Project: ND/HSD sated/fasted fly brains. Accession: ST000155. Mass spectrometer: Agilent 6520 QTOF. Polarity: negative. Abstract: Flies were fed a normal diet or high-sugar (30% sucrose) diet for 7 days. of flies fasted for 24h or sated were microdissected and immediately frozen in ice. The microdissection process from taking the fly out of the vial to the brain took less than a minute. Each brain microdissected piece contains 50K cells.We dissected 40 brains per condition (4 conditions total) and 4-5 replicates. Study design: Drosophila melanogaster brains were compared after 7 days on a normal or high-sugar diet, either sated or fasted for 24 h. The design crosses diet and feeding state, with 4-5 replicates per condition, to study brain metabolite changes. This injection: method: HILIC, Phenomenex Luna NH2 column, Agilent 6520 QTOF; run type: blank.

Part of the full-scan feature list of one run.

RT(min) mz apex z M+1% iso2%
22.44 121.130 1.2e3 - - -
22.44 366.891 7.0e2 - - -
22.45 614.784 6.6e2 - - -
22.45 379.906 6.4e2 - - -
22.45 372.966 6.3e2 - - -
22.45 838.746 6.2e2 - - -
22.47 287.911 1.0e3 - - -
22.47 296.878 7.1e2 - - -
22.47 613.782 6.7e2 - - -
22.47 195.936 6.1e2 - - -
22.47 494.936 5.4e2 - - -
22.49 196.905 1.3e3 - - -
22.49 252.922 1.2e3 - - -
22.49 313.896 6.4e2 - - -
22.49 708.774 6.1e2 - - -
22.49 171.137 5.6e2 - - -
22.49 804.763 5.6e2 - - -
22.49 236.916 5.2e2 - - -
22.50 152.933 8.8e2 - - -
22.50 209.933 7.7e2 - - -
22.50 478.839 6.7e2 - - -
22.50 1062.010 5.7e2 - - -
22.52 198.956 1.1e3 - - -
22.52 254.958 9.0e2 - - -
22.52 174.057 8.1e2 - - -
22.52 502.835 7.7e2 - - -
22.52 330.845 7.1e2 - - -
22.54 413.874 1.2e3 - - -
22.54 630.794 8.8e2 - - -
22.54 276.881 8.8e2 - - -
22.54 550.768 8.5e2 - - -
22.54 332.881 7.4e2 - - -
22.55 276.877 9.9e2 - - -
22.55 94.981 9.0e2 - - -
22.55 306.076 7.1e2 - - -
22.55 319.887 5.9e2 - - -
22.57 171.140 7.3e2 - - -
22.57 215.914 5.4e2 - - -
22.59 134.972 1.3e3 - - -
22.59 275.883 7.3e2 - - -
22.59 735.769 5.6e2 - - -
22.60 253.018 6.3e2 - - -
22.60 291.086 5.7e2 - - -
22.60 283.268 5.2e2 - - -
22.62 168.965 9.0e2 - - -
22.62 983.983 5.9e2 - - -
22.64 271.882 5.5e2 - - -
22.64 416.957 5.4e2 - - -
22.65 314.894 1.1e3 - - -
22.65 537.809 8.0e2 - - -
22.65 208.071 7.5e2 - - -
22.65 690.762 5.7e2 - - -
22.67 212.914 1.2e3 - - -
22.67 399.864 1.0e3 - - -
22.69 175.956 6.9e2 - - -
22.69 296.878 5.8e2 - - -
22.70 426.022 9.2e2 - - -
22.72 275.880 7.4e2 - - -
22.72 332.886 6.4e2 - - -
22.72 312.976 6.0e2 - - -
22.74 441.868 1.1e3 - - -
22.74 502.841 6.9e2 - - -
22.74 295.886 6.5e2 - - -
22.74 143.107 6.4e2 - - -
22.75 554.817 1.0e3 1 45 -
22.75 761.771 7.2e2 - - -
22.79 596.809 9.2e2 - - -
22.79 494.939 5.4e2 - - -
22.80 379.910 8.1e2 - - -
22.80 329.030 7.8e2 - - -
22.80 248.972 5.9e2 - - -
22.80 120.038 5.6e2 - - -
22.82 252.924 1.3e3 - - -
22.82 413.822 1.1e3 - - -
22.82 235.921 7.4e2 - - -
22.82 708.776 6.7e2 - - -
22.82 171.137 6.1e2 - - -
22.82 683.790 5.8e2 - - -
22.84 390.869 9.5e2 - - -
22.84 596.799 9.5e2 - - -
22.84 254.958 8.9e2 - - -
22.84 726.782 6.1e2 - - -
22.85 197.037 1.1e3 - - -
22.85 332.888 6.9e2 - - -
22.85 450.828 5.9e2 - - -
22.85 597.810 5.2e2 - - -
22.87 287.913 1.1e3 - - -
22.87 491.799 9.0e2 - - -
22.87 560.807 8.6e2 - - -
22.87 176.980 8.4e2 - - -
22.87 640.781 7.6e2 - - -
22.87 152.932 7.5e2 - - -
22.87 276.929 7.3e2 - - -
22.89 276.880 8.8e2 - - -
22.89 630.789 7.5e2 - - -
22.89 613.786 7.0e2 - - -
22.89 248.974 6.6e2 - - -
22.89 435.084 6.2e2 - - -
22.89 295.888 5.6e2 - - -
22.89 611.788 5.6e2 - - -
22.90 431.834 7.8e2 - - -
22.90 700.795 6.7e2 - - -
22.90 492.799 6.7e2 - - -
22.90 400.862 6.5e2 - - -
22.90 392.851 6.1e2 - - -
22.90 372.964 5.3e2 - - -
22.93 550.762 1.1e3 - - -
22.93 478.835 7.3e2 - - -
22.93 581.811 6.5e2 - - -
22.93 864.730 5.7e2 - - -
22.95 339.896 9.5e2 - - -
22.95 655.792 9.0e2 - - -
22.95 296.881 6.1e2 - - -
22.95 716.760 5.7e2 - - -
22.97 171.139 7.1e2 - - -
22.97 735.776 5.5e2 - - -
23.00 212.913 1.3e3 - - -
23.00 595.784 1.0e3 - - -
23.02 339.897 1.1e3 - - -
23.02 216.916 6.1e2 - - -
23.02 681.794 5.8e2 - - -
23.02 538.810 5.4e2 - - -
23.03 330.848 6.8e2 - - -
23.03 733.772 5.8e2 - - -
23.03 726.792 5.3e2 - - -
23.05 168.966 6.8e2 - - -
23.07 176.933 1.3e3 - - -
23.07 233.043 9.5e2 - - -
23.07 983.995 5.9e2 - - -
23.07 640.786 5.5e2 - - -
23.08 254.907 1.3e3 - - -
23.08 208.069 7.2e2 - - -
23.08 171.136 6.9e2 - - -
23.10 197.039 9.8e2 - - -
23.10 691.967 6.0e2 - - -
23.12 167.022 6.1e2 - - -
23.12 864.741 5.1e2 - - -
23.13 413.854 1.2e3 - - -
23.13 350.859 5.4e2 - - -
23.15 332.892 6.1e2 - - -
23.17 291.087 5.3e2 - - -
23.18 1002.921 1.1e3 - - -
23.20 560.805 1.1e3 - - -
23.20 252.921 9.6e2 - - -
23.20 198.953 7.2e2 - - -
23.22 356.848 6.5e2 - - -
23.22 216.912 5.2e2 - - -
23.25 442.869 1.3e3 - - -
23.25 353.858 1.2e3 - - -
23.25 516.807 7.7e2 - - -
23.25 253.019 7.4e2 - - -
23.25 544.846 5.8e2 - - -
23.27 399.863 1.2e3 - - -
23.27 390.865 6.4e2 - - -
23.28 1002.928 9.1e2 - - -
23.28 614.778 6.4e2 - - -
23.30 296.879 5.8e2 - - -
23.33 155.061 1.2e3 - - -
23.33 734.773 8.3e2 - - -
23.33 378.989 5.8e2 - - -
23.33 716.760 5.6e2 - - -
23.35 537.806 1.0e3 - - -
23.35 176.976 8.5e2 - - -
23.35 379.909 7.8e2 - - -
23.35 681.795 7.7e2 - - -
23.35 330.848 7.4e2 - - -
23.35 285.097 5.4e2 - - -
23.37 198.956 7.9e2 - - -
23.37 640.777 7.3e2 - - -
23.37 431.830 7.3e2 - - -
23.37 345.006 5.6e2 - - -
23.40 171.140 6.8e2 - - -
23.40 630.794 6.6e2 - - -
23.40 332.893 6.4e2 - - -
23.40 452.820 5.6e2 - - -
23.42 435.085 7.4e2 - - -
23.42 640.786 7.4e2 - - -
23.42 478.836 7.2e2 - - -
23.42 291.083 6.0e2 - - -
23.43 186.977 1.3e3 - - -
23.45 390.865 9.3e2 - - -
23.45 708.775 6.3e2 - - -
23.47 700.802 7.2e2 - - -
23.47 271.881 5.3e2 - - -
23.47 362.896 5.2e2 - - -
23.48 559.808 6.1e2 - - -
23.50 516.802 8.6e2 - - -
23.50 198.954 7.7e2 - - -
23.50 759.765 7.3e2 - - -
23.50 356.996 5.8e2 - - -
23.52 255.235 9.1e2 - - -
23.52 211.916 5.9e2 - - -
23.52 381.904 5.6e2 - - -
23.53 551.808 8.1e2 - - -
23.53 716.765 6.5e2 - - -
23.53 308.836 5.6e2 - - -
23.55 176.981 8.5e2 - - -
23.55 152.931 7.7e2 - - -
23.55 593.779 7.2e2 - - -
23.55 174.060 6.9e2 - - -
